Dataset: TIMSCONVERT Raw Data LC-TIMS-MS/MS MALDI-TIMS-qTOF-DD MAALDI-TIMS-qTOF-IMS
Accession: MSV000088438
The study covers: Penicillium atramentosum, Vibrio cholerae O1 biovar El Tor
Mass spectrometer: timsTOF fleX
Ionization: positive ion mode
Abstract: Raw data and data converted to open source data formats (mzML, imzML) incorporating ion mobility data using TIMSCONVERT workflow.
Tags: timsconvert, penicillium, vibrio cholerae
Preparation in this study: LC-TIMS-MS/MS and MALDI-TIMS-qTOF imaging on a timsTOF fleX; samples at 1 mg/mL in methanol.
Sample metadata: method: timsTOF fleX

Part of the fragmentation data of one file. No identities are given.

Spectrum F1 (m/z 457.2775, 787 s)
457.2832 = 100
457.2765 = 41
101.0613 = 7
455.3288 = 7
140.1290 = 6
393.1914 = 6
339.1808 = 4
396.0638 = 3
305.1861 = 3
455.3423 = 2

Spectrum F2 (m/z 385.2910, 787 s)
385.2943 = 100
385.2912 = 29
345.2054 = 9
317.1329 = 6
343.2294 = 3

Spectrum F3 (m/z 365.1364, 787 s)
365.1392 = 100
365.1362 = 78
365.1332 = 68
178.1214 = 26
121.0919 = 23
320.2728 = 21
253.0459 = 20
248.1404 = 16
199.1331 = 12
297.1075 = 12

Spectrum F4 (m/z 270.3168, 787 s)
270.3191 = 100
270.3165 = 13
186.2238 = 3
186.2259 = 1
102.1285 = 1

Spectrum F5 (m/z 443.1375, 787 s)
443.1373 = 100
443.1440 = 62
443.1407 = 48
174.0533 = 21
170.9628 = 21
129.9878 = 17
358.8465 = 15
219.0485 = 15
239.8591 = 12
216.9277 = 12
114.0299 = 11
306.9417 = 11
144.9284 = 6
158.9654 = 3

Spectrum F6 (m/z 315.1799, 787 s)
315.1829 = 100
131.0729 = 52
229.0439 = 42
147.0018 = 37
315.1773 = 36
259.1175 = 34
315.1801 = 27
214.1183 = 26
108.9428 = 15
169.9354 = 6

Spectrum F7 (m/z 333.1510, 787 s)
333.1543 = 100
333.1514 = 26
291.0832 = 7
303.1412 = 7
165.9279 = 7
148.0017 = 5
126.0685 = 4
131.0367 = 4
129.9896 = 4
267.9651 = 4

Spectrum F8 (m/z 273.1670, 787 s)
273.1690 = 100
273.1664 = 42
215.1346 = 7
204.0625 = 6

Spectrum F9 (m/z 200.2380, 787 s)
200.2407 = 100
200.2385 = 58
116.1456 = 9
116.1439 = 2
116.1473 = 2

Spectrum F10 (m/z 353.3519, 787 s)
353.3536 = 100
353.3566 = 30
309.2967 = 24
308.2970 = 15
142.9812 = 11
283.2771 = 11
256.2510 = 10

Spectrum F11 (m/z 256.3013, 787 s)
256.3016 = 100
256.2991 = 52
256.3041 = 46
212.2125 = 9

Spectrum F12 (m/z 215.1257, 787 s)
215.1277 = 100
215.1253 = 52
215.1230 = 37
114.0468 = 10
132.0716 = 9
131.0747 = 6

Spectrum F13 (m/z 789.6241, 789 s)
789.6256 = 100
789.6345 = 64
130.1626 = 48
789.6301 = 43
789.6123 = 42
789.6212 = 40
789.6167 = 38
130.1590 = 32
128.1440 = 15
130.1608 = 14
128.1494 = 12
129.1047 = 12
123.1175 = 12
226.9584 = 11

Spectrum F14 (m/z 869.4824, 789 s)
869.4807 = 100
869.4947 = 50
867.4689 = 16
864.5206 = 14
243.1252 = 14
733.3768 = 11
127.0391 = 11
710.4917 = 11
865.5198 = 10
802.2021 = 9
96.0555 = 8
866.5290 = 6
705.5720 = 2

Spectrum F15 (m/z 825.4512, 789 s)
825.4545 = 100
199.0974 = 15
427.1928 = 14
823.4444 = 10
724.4046 = 7
758.4862 = 7
197.1201 = 5

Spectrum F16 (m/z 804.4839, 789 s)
105.0703 = 100
804.4909 = 89
804.4954 = 77
105.0735 = 38
804.4865 = 36
177.1126 = 32
105.0752 = 29
133.0870 = 27
147.0823 = 26
133.0888 = 26
133.0906 = 25
804.4775 = 22
804.4820 = 22
149.0996 = 20

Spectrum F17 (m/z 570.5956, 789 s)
570.5959 = 100
570.6034 = 72
570.5883 = 19
296.3235 = 12

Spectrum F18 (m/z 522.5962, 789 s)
522.6005 = 100
522.5969 = 64
522.5933 = 26
522.5896 = 22
201.2415 = 6
270.3217 = 4

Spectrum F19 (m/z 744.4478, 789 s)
121.0675 = 100
744.4551 = 84
105.0719 = 82
744.4465 = 77
133.0870 = 72
744.4508 = 69
738.4181 = 53
742.4214 = 51
147.0804 = 49
737.4008 = 47
744.4422 = 43
105.0784 = 40
122.0694 = 40
129.1047 = 40

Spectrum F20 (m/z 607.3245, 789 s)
607.3274 = 100
607.3235 = 53
607.3312 = 42
607.3196 = 39
142.9396 = 11
569.4112 = 10
371.1670 = 9
538.1508 = 8
529.4177 = 7
603.4120 = 7
605.4478 = 7
529.4032 = 7
605.4362 = 7
523.4462 = 6

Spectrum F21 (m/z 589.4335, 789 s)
589.4340 = 100
589.4302 = 34
165.0923 = 17
573.4078 = 16
147.0842 = 13
503.0869 = 12
453.1665 = 11
291.2315 = 11
521.1709 = 10
403.2381 = 10
573.4002 = 10
507.1464 = 10
427.3071 = 10
142.9396 = 9

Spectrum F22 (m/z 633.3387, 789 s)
633.3460 = 100
633.3341 = 41
633.3420 = 40
633.3381 = 32
633.3301 = 14
631.1288 = 12
574.2330 = 9
127.0747 = 8
184.1078 = 8
125.0556 = 8
112.0524 = 7
185.0826 = 7
186.0836 = 7
98.0372 = 7

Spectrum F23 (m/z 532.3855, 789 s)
532.3889 = 100
515.3609 = 51
147.0842 = 35
532.3925 = 35
183.1014 = 30
515.3573 = 29
119.0503 = 27
322.2470 = 22
403.2317 = 17
129.0705 = 16
516.3658 = 16
277.2244 = 16
515.3716 = 16
265.1658 = 15

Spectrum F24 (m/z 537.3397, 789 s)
537.3446 = 100
537.3409 = 44
537.3373 = 37
142.0606 = 11
143.1116 = 7
411.2135 = 6
156.0816 = 5
200.1043 = 4
535.3757 = 4
452.1713 = 4
473.1111 = 4
98.0341 = 4
98.0372 = 4
141.0528 = 3

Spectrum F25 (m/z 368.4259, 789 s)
368.4259 = 100
368.4290 = 87
215.2134 = 4
130.1608 = 4
361.7801 = 1

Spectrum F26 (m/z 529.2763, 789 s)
529.2796 = 100
529.2723 = 47
529.2759 = 40
529.2832 = 29
529.2687 = 27
95.0468 = 17
527.2674 = 15
156.0777 = 13
493.2816 = 12
462.2880 = 11
154.0921 = 11
527.3980 = 10

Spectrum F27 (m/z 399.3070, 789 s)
399.3128 = 100
399.3097 = 73
399.3065 = 38
271.1564 = 8
357.1541 = 8
359.1429 = 6
247.0786 = 5
133.0870 = 5
358.1463 = 5
271.1590 = 5
156.1389 = 3

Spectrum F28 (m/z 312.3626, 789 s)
312.3669 = 100
312.3641 = 95
312.3697 = 55
312.3613 = 38
312.3725 = 33
312.3334 = 4
312.0960 = 3
312.2635 = 1

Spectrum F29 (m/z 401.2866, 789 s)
401.2920 = 100
401.2889 = 41
401.2857 = 27
300.1660 = 20
199.0685 = 8
200.0775 = 6
361.2092 = 5
299.1730 = 5
307.9863 = 4
361.1762 = 4
299.1648 = 3
325.1498 = 3
299.1621 = 2
363.4351 = 2

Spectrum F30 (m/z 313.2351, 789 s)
313.2361 = 100
313.2389 = 88
313.2333 = 20
269.1175 = 5
123.1175 = 4
95.0868 = 1
